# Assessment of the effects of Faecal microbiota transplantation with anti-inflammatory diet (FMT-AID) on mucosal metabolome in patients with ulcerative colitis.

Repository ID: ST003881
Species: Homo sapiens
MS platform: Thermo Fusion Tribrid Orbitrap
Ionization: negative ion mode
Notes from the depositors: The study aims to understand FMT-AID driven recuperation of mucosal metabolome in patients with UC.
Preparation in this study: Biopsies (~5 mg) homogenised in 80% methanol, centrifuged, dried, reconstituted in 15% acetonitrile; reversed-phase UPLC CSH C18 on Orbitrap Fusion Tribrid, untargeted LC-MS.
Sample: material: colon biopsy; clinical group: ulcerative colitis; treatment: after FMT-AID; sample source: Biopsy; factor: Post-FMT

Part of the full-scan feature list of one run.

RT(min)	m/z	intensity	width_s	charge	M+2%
8.21	188.986	1.8e4	115	-	-
8.21	238.932	1.5e4	206	-	-
8.21	296.032	1.3e4	11	-	-
8.21	528.268	1.1e4	7	-	-
8.21	109.029	6.7e3	36	-	-
8.21	142.975	6.5e3	11	-	-
8.21	112.040	6.3e3	41	-	-
8.21	91.099	5.8e3	16	-	-
8.24	403.234	1.3e4	9	-	-
8.24	254.054	1.3e4	85	-	-
8.24	258.021	1.3e4	112	-	-
8.24	248.078	8.1e3	60	-	-
8.24	178.957	7.8e3	55	-	-
8.24	164.043	6.3e3	18	-	-
8.27	207.030	2.4e4	19	-	-
8.27	203.499	1.2e4	114	-	-
8.27	183.005	9.2e3	14	-	-
8.30	390.996	1.1e5	14	1	-
8.30	471.061	9.5e4	5	-	-
8.30	251.009	9.1e4	11	1	33
8.30	179.035	8.6e4	16	1	-
8.30	340.982	7.1e4	11	-	-
8.30	321.979	4.3e4	11	-	-
8.30	539.049	4.2e4	7	-	-
8.30	370.000	4.1e4	9	-	-
8.30	338.981	3.1e4	11	-	-
8.30	189.113	3.0e4	14	-	-
8.30	545.066	3.0e4	7	-	-
8.30	379.984	2.9e4	7	-	-
8.30	305.065	2.6e4	14	-	-
8.30	332.969	2.6e4	9	-	-
8.30	77.039	2.5e4	7	-	-
8.30	342.977	2.3e4	9	-	-
8.30	147.009	2.3e4	7	-	-
8.30	346.984	2.2e4	7	-	-
8.30	241.108	2.1e4	11	-	-
8.30	333.046	1.9e4	9	-	-
8.30	307.031	1.8e4	11	-	-
8.30	192.757	1.8e4	7	-	-
8.30	607.037	1.7e4	7	-	-
8.30	433.961	1.7e4	11	-	-
8.30	277.012	1.7e4	11	-	-
8.30	303.027	1.5e4	7	-	-
8.30	319.130	1.3e4	9	-	-
8.30	406.969	1.2e4	11	-	-
8.30	393.024	1.2e4	7	-	-
8.30	926.429	9.4e3	7	-	-
8.30	229.012	9.0e3	14	-	-
8.30	203.002	8.6e3	50	-	-
8.33	193.080	9.3e4	12	-	-
8.33	193.055	6.7e4	12	1	-
8.33	397.013	5.6e4	16	1	-
8.33	458.984	3.6e4	16	-	-
8.33	222.077	3.5e4	34	-	-
8.33	193.059	3.1e4	11	-	-
8.33	197.082	2.7e4	16	-	-
8.33	193.076	1.8e4	7	-	-
8.33	359.135	1.6e4	7	-	-
8.33	150.002	1.3e4	14	-	-
8.33	153.092	9.9e3	9	-	-
8.33	208.054	8.1e3	53	-	-
8.33	90.908	5.4e3	12	-	-
8.36	91.013	4.0e4	14	-	-
8.36	465.001	1.7e4	16	-	-
8.36	231.124	1.5e4	32	-	-
8.36	138.980	1.1e4	284	-	-
8.36	452.967	1.1e4	12	-	-
8.36	520.954	1.0e4	12	-	-
8.36	569.226	9.7e3	14	-	-
8.39	355.104	8.4e4	16	1	-
8.39	277.067	2.7e4	7	-	-
8.39	271.050	2.2e4	7	-	-
8.39	269.151	2.0e4	9	-	-
8.39	337.123	1.9e4	9	-	-
8.39	125.097	1.7e4	7	-	-
8.39	526.971	1.7e4	16	-	-
8.39	432.181	1.4e4	7	-	-
8.39	191.035	1.4e4	11	-	-
8.39	365.182	6.8e3	14	-	-
8.39	93.034	5.6e3	14	-	-
8.42	431.229	2.6e4	11	-	-
8.42	237.113	2.0e4	9	-	-
8.42	89.034	8.1e3	35	-	-
8.42	116.942	6.5e3	19	-	-
8.45	91.014	3.5e4	11	-	-
8.45	452.150	3.5e4	12	-	-
8.45	203.129	1.1e4	12	-	-
8.45	252.039	6.3e3	23	-	-
8.45	191.020	5.7e3	12	-	-
8.48	171.103	8.4e4	11	-	-
8.48	267.044	4.3e4	107	-	-
8.48	211.098	2.6e4	23	-	-
8.48	243.124	2.3e4	12	-	-
8.48	851.910	1.9e4	7	-	-
8.48	317.151	1.1e4	11	-	-
8.48	295.119	1.1e4	16	-	-
8.48	241.073	1.1e4	7	-	-
8.48	179.071	9.5e3	35	-	-
8.48	225.017	8.7e3	43	-	-
8.48	255.088	7.9e3	7	-	-
8.48	259.119	7.7e3	12	-	-
8.48	351.113	7.3e3	16	-	-
8.48	169.051	5.8e3	14	-	-
8.51	320.085	3.4e4	7	-	-
8.51	289.130	1.8e4	9	-	-
8.51	253.108	1.3e4	18	-	-
8.51	375.166	1.2e4	9	-	-
8.51	245.140	1.1e4	20	-	-
8.51	246.062	9.8e3	69	-	-
8.51	207.015	8.5e3	23	-	-
8.51	205.087	8.2e3	28	-	-
8.51	331.130	7.8e3	9	-	-
8.51	206.046	7.0e3	14	-	-
8.51	215.129	6.3e3	11	-	-
8.54	289.166	3.6e4	7	-	-
8.54	364.125	3.4e4	210	-	-
8.54	267.124	2.6e4	9	-	-
8.54	174.002	2.2e4	37	-	-
8.54	187.007	1.9e4	94	-	-
8.54	165.979	1.5e4	9	-	-
8.54	102.938	6.4e3	7	-	-
8.57	129.976	8.9e4	59	-	-
8.57	266.036	3.7e4	117	-	-
8.57	185.082	3.6e4	36	-	-
8.57	185.038	2.4e4	110	-	-
8.57	286.095	1.4e4	9	-	-
8.57	255.124	1.0e4	53	-	-
8.57	772.338	1.0e4	16	-	-
8.57	286.970	1.0e4	53	-	-
8.57	240.075	8.7e3	41	-	-
8.57	218.963	8.3e3	46	-	-
8.57	233.931	7.4e3	28	-	-
8.59	214.145	1.1e5	9	-	-
8.59	172.991	6.2e4	98	-	-
8.59	171.012	3.9e4	108	-	-
8.59	243.033	2.9e4	85	-	-
8.59	716.363	2.5e4	7	-	-
8.59	125.036	1.0e4	149	-	-
8.59	89.026	1.0e4	27	-	-
8.59	234.912	8.0e3	12	-	-
8.59	196.922	7.8e3	25	-	-
8.59	271.929	7.6e3	28	-	-
8.59	174.960	7.6e3	21	-	-
8.59	262.070	6.8e3	21	-	-
8.62	199.098	4.6e4	14	-	-
8.62	173.118	4.5e4	9	-	-
8.62	617.367	3.2e4	7	-	-
8.62	129.936	2.3e4	62	-	-
8.62	294.954	2.3e4	57	-	-
8.62	199.007	1.2e4	160	-	-
8.62	268.955	1.1e4	48	-	-
8.62	292.987	8.5e3	36	-	-
8.62	251.129	8.1e3	12	-	-
8.62	266.053	7.9e3	34	-	-
8.62	109.029	7.5e3	25	-	-
8.62	153.056	6.9e3	41	-	-
8.62	252.904	5.7e3	16	-	-
8.62	226.918	5.5e3	14	-	-
8.65	173.926	3.4e4	66	-	-
8.65	244.972	2.2e4	41	-	-
8.65	215.922	2.1e4	55	-	-
8.65	576.864	1.6e4	43	-	-
8.65	155.071	1.5e4	46	-	-
8.65	273.135	1.2e4	30	-	-
8.65	319.166	9.9e3	11	-	-
8.65	251.031	9.9e3	67	-	-
8.65	456.862	8.4e3	37	-	-
8.65	159.947	7.2e3	12	-	-
8.65	289.934	6.5e3	12	-	-
8.68	154.974	3.4e4	57	-	-
8.68	209.095	3.1e4	53	-	-
8.68	458.862	1.4e4	46	-	-
8.68	239.093	1.2e4	30	-	-
8.68	103.003	9.1e3	64	-	-
8.68	167.071	8.8e3	34	-	-
8.68	104.929	8.2e3	52	-	-
8.68	155.035	7.0e3	20	-	-
8.68	222.950	6.7e3	34	-	-
8.71	159.103	1.0e5	9	-	-
8.71	258.171	7.5e4	7	-	-
8.71	152.035	5.5e4	25	-	-
8.71	232.561	4.0e4	99	-	-
8.71	91.013	4.0e4	12	-	-
8.71	362.219	3.5e4	7	-	-
8.71	178.051	3.4e4	16	-	-
8.71	440.889	3.1e4	48	-	-
8.71	160.977	1.3e4	176	-	-
8.71	233.001	9.4e3	50	-	-
8.71	695.177	8.8e3	11	-	-
8.71	224.999	7.7e3	23	-	-
8.71	246.577	7.6e3	34	-	-
8.74	202.997	6.7e4	99	-	-
8.74	471.211	3.0e4	7	-	-
8.74	343.213	1.6e4	27	-	-
8.74	266.018	1.5e4	114	-	-
8.74	320.886	1.3e4	59	-	-
8.74	187.040	1.2e4	9	-	-
8.74	183.030	1.2e4	73	-	-
8.74	171.947	1.0e4	52	-	-
8.74	268.869	6.5e3	14	-	-
8.74	187.061	6.5e3	12	-	-
8.77	102.957	6.8e4	62	-	-
8.77	207.066	1.7e4	14	-	-
8.77	180.900	1.3e4	53	-	-
8.77	115.923	9.1e3	36	-	-
8.77	247.065	9.0e3	44	-	-
8.77	89.015	7.6e3	36	-	-
8.77	395.909	6.3e3	14	-	-
8.80	405.192	8.0e4	7	-	-
8.80	223.096	3.6e4	11	-	-
8.80	322.887	2.0e4	53	-	-
8.80	238.078	1.6e4	57	-	-
8.80	260.902	1.6e4	66	-	-
8.80	224.062	1.2e4	76	-	-
8.80	311.935	1.1e4	46	-	-
8.80	248.073	1.0e4	30	-	-
8.80	159.979	8.7e3	30	-	-
8.80	111.009	8.6e3	39	-	-
8.80	299.924	8.6e3	36	-	-
8.80	186.929	6.4e3	25	-	-
8.80	317.951	6.3e3	18	-	-
8.80	142.929	6.0e3	9	-	-
8.80	164.043	5.9e3	14	-	-
8.83	372.902	3.5e4	50	-	-
8.83	189.932	2.6e4	94	-	-
8.83	265.108	2.4e4	12	-	-
8.83	508.877	2.1e4	48	-	-
8.83	387.239	2.1e4	9	-	-
8.83	299.053	1.5e4	16	-	-
8.83	368.890	1.5e4	50	-	-
8.83	181.014	8.5e3	14	-	-
8.83	174.960	7.1e3	18	-	-
8.83	101.941	5.4e3	12	-	-
8.86	446.906	4.8e4	52	-	-
8.86	146.938	4.4e4	89	-	-
8.86	322.115	3.1e4	208	-	-
8.86	436.877	1.0e4	39	-	-
8.86	328.890	1.0e4	43	-	-
8.86	231.553	9.4e3	27	-	-
8.86	249.964	9.3e3	44	-	-
8.86	154.996	7.9e3	25	-	-
8.86	159.030	7.6e3	30	-	-
8.86	237.077	7.2e3	9	-	-
8.89	248.980	9.5e4	12	-	-
8.89	232.993	3.0e4	78	-	-
8.89	232.915	1.8e4	62	-	-
8.89	233.057	1.7e4	83	-	-
8.89	287.612	1.4e4	66	-	-
8.89	429.213	1.1e4	12	-	-
8.89	134.922	9.4e3	28	-	-
8.89	259.010	8.6e3	53	-	-
8.89	409.223	7.8e3	9	-	-
8.89	254.073	7.8e3	32	-	-
8.89	156.030	6.0e3	12	-	-
8.92	313.115	4.5e4	7	-	-
8.92	378.204	2.9e4	7	-	-
8.92	239.129	2.9e4	9	-	-
8.92	413.218	1.7e4	18	-	-
8.92	355.176	1.2e4	9	-	-
8.92	582.881	1.2e4	41	-	-
8.92	218.972	1.1e4	76	-	-
8.92	145.942	8.9e3	68	-	-
8.92	526.849	8.6e3	37	-	-
8.95	329.191	6.8e4	7	-	-
8.95	223.098	6.8e4	11	-	-
8.95	385.187	5.9e4	7	-	-
8.95	194.924	4.7e4	91	-	-
8.95	339.182	3.2e4	7	-	-
8.95	299.919	1.8e4	62	-	-
8.95	253.919	1.4e4	107	-	-
8.95	302.198	1.4e4	12	-	-
8.95	148.939	1.3e4	76	-	-
8.95	259.934	1.1e4	53	-	-
8.95	175.078	1.1e4	107	-	-
8.95	309.102	1.0e4	60	-	-
8.95	442.894	8.7e3	28	-	-
8.95	277.145	7.7e3	20	-	-
8.98	154.990	4.7e4	7	-	-
8.98	240.051	3.3e4	11	-	-
8.98	225.113	2.8e4	18	-	-
8.98	514.893	2.7e4	50	-	-
8.98	316.213	1.7e4	11	-	-
8.98	300.902	1.6e4	52	-	-
8.98	708.189	1.5e4	9	-	-
8.98	227.091	1.3e4	14	-	-
8.98	288.937	7.8e3	12	-	-
8.98	327.921	7.3e3	41	-	-
8.98	392.870	7.2e3	32	-	-
9.01	140.986	6.7e4	156	-	-
9.01	166.051	2.9e4	16	-	-
9.01	450.207	2.9e4	7	-	-
9.01	287.150	2.7e4	14	-	-
9.01	396.891	2.5e4	57	-	-
9.01	257.049	2.5e4	68	-	-
9.01	213.113	2.3e4	20	-	-
9.01	193.992	2.1e4	57	-	-
9.01	213.015	1.8e4	53	-	-
9.01	195.066	1.5e4	37	-	-
9.01	112.988	1.3e4	48	-	-
9.01	213.964	1.1e4	83	-	-
9.01	207.968	1.0e4	55	-	-
9.01	191.108	7.9e3	9	-	-
9.04	483.235	1.0e5	7	-	-
9.04	272.187	7.9e4	7	-	-
9.04	353.161	7.7e4	7	-	-
9.04	253.108	5.0e4	11	-	-
9.04	209.082	3.3e4	14	-	-
9.04	198.932	3.3e4	75	-	-
9.04	194.906	2.8e4	119	-	-
9.04	262.912	1.8e4	73	-	-
9.04	330.899	1.6e4	50	-	-
9.04	390.874	1.5e4	52	-	-
9.04	130.929	1.4e4	62	-	-
9.04	222.114	1.1e4	7	-	-
9.04	100.935	8.2e3	25	-	-
9.04	269.212	8.2e3	28	-	-
9.04	240.081	7.1e3	27	-	-
9.04	308.916	6.5e3	18	-	-
9.07	316.948	1.1e5	53	-	-
9.07	418.235	6.7e4	7	-	-
9.07	372.229	4.7e4	7	-	-
9.07	260.916	4.4e4	78	-	-
9.07	328.904	3.8e4	53	-	-
9.07	258.916	3.2e4	69	-	-
9.07	504.181	2.2e4	7	-	-
9.07	283.155	2.0e4	14	-	-
9.07	398.887	1.3e4	37	-	-
9.07	246.937	9.2e3	41	-	-
9.07	233.067	8.3e3	14	-	-
9.07	413.255	7.7e3	12	-	-
9.07	388.874	7.5e3	34	-	-
9.10	190.928	1.0e5	89	-	-
9.10	179.071	4.9e4	11	-	-
9.10	407.206	3.4e4	7	-	-
9.10	527.250	2.9e4	11	-	-
9.10	306.919	2.0e4	48	-	-
9.10	417.213	1.9e4	7	-	-
9.10	313.202	1.7e4	7	-	-
9.10	84.990	1.4e4	76	-	-
9.10	374.907	1.3e4	43	-	-
9.10	420.907	1.0e4	39	-	-
9.10	215.051	9.7e3	7	-	-
9.10	255.160	9.4e3	14	-	-
9.10	91.006	9.3e3	16	-	-
9.13	169.087	8.4e4	18	1	-
9.13	384.936	4.8e4	50	-	-
9.13	238.932	2.4e4	52	-	-
9.13	235.098	2.0e4	23	-	-
9.13	183.103	1.2e4	71	-	-
9.13	464.879	1.2e4	46	-	-
9.13	203.129	1.2e4	20	-	-
9.13	334.907	8.9e3	44	-	-
9.13	362.941	8.4e3	41	-	-
9.13	115.923	8.2e3	9	-	-
9.13	134.922	8.1e3	12	-	-
9.13	100.922	8.0e3	16	-	-
9.16	325.166	5.9e4	12	1	-
9.16	452.923	2.7e4	48	-	-
9.16	289.069	2.4e4	11	-	-
9.16	394.891	1.9e4	52	-	-
9.16	255.073	1.8e4	12	-	-
9.16	267.088	1.6e4	9	-	-
9.16	520.911	1.1e4	48	-	-
9.16	102.949	1.0e4	62	-	-
9.16	273.171	8.5e3	14	-	-
9.16	116.914	6.5e3	16	-	-
9.19	429.213	1.0e5	7	-	-
9.19	237.113	7.6e4	7	-	-
9.19	241.145	4.3e4	12	-	-
9.19	625.262	3.4e4	11	-	-
9.19	246.075	3.4e4	80	-	-
9.19	226.966	2.7e4	84	-	-
9.19	524.279	2.6e4	28	-	-
9.19	383.208	2.5e4	9	-	-
9.19	291.160	2.3e4	7	-	-
9.19	326.904	2.3e4	53	-	-
9.19	211.134	1.9e4	16	-	-
9.19	162.982	1.3e4	146	-	-
9.19	353.199	1.2e4	25	-	-
9.19	224.057	1.1e4	7	-	-
9.19	159.979	8.0e3	14	-	-
9.19	362.875	7.1e3	18	-	-
9.22	357.093	8.2e4	7	-	-
9.22	227.129	6.1e4	14	-	-
9.22	225.150	4.0e4	7	-	-
9.22	294.171	3.4e4	7	-	-
9.22	357.062	2.5e4	7	-	-
9.22	305.082	2.1e4	7	-	-
9.22	199.134	2.1e4	9	-	-
9.22	297.171	1.5e4	16	-	-
9.22	257.919	9.5e3	50	-	-
9.22	299.259	9.1e3	52	-	-
9.25	289.106	8.5e4	7	-	-
9.25	411.239	4.3e4	11	-	-
9.28	437.216	6.9e4	9	-	-
9.28	431.229	4.2e4	7	-	-
9.28	435.200	2.9e4	7	-	-
9.28	297.135	2.9e4	9	-	-
9.28	415.234	2.6e4	5	-	-
9.28	399.203	2.5e4	7	-	-
